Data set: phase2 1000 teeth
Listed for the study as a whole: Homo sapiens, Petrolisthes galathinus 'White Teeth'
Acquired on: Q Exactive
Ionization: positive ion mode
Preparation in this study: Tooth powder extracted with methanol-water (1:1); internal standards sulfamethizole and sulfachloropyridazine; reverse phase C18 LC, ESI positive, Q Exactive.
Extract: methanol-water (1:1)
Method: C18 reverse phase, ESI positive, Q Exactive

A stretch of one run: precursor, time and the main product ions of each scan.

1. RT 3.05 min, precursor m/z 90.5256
mz <- c(88.0230, 79.0179, 76.0180)
intensity <- c(39, 100, 6)

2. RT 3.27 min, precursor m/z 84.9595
mz <- c(85.0760, 85.0646, 85.0474, 85.0397, 85.0283, 84.9596)
intensity <- c(15, 3, 3, 15, 7, 100)

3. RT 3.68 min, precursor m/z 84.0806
mz <- c(84.0807, 84.0443)
intensity <- c(50, 100)

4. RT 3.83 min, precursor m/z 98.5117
mz <- c(96.0089, 90.9475, 87.0039, 82.0650, 77.9989)
intensity <- c(8, 22, 100, 8, 6)

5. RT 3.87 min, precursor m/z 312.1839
mz <- c(312.1852, 276.2081, 258.1980, 240.2316, 238.2161, 222.2212, 109.1010, 95.0853, 81.0689)
intensity <- c(19, 53, 3, 100, 3, 19, 2, 3, 2)

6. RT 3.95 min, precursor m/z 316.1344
mz <- c(316.1358, 280.1585, 244.1820, 240.2318, 208.2055, 113.0593, 95.0853, 81.0698)
intensity <- c(11, 26, 44, 4, 100, 5, 3, 3)

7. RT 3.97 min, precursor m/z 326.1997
mz <- c(326.1994, 290.2246, 288.2080, 254.2471, 252.2316, 236.2367, 81.0698)
intensity <- c(20, 38, 3, 100, 9, 10, 2)

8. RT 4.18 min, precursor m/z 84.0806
mz <- c(84.0807, 82.3604)
intensity <- c(100, 4)

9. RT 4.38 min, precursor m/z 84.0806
mz <- c(84.0807, 76.4742)
intensity <- c(100, 3)

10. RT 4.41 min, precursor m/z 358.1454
mz <- c(358.1459, 322.1691, 286.1925, 250.2165, 172.1197, 171.1168, 93.0697)
intensity <- c(100, 59, 18, 4, 3, 2, 2)

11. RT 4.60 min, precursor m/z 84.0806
mz <- c(84.0807, 84.0443, 82.9205, 82.6168)
intensity <- c(38, 100, 1, 1)

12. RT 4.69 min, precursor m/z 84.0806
mz <- c(84.0807, 84.0553, 84.0443, 83.6909)
intensity <- c(46, 16, 100, 2)
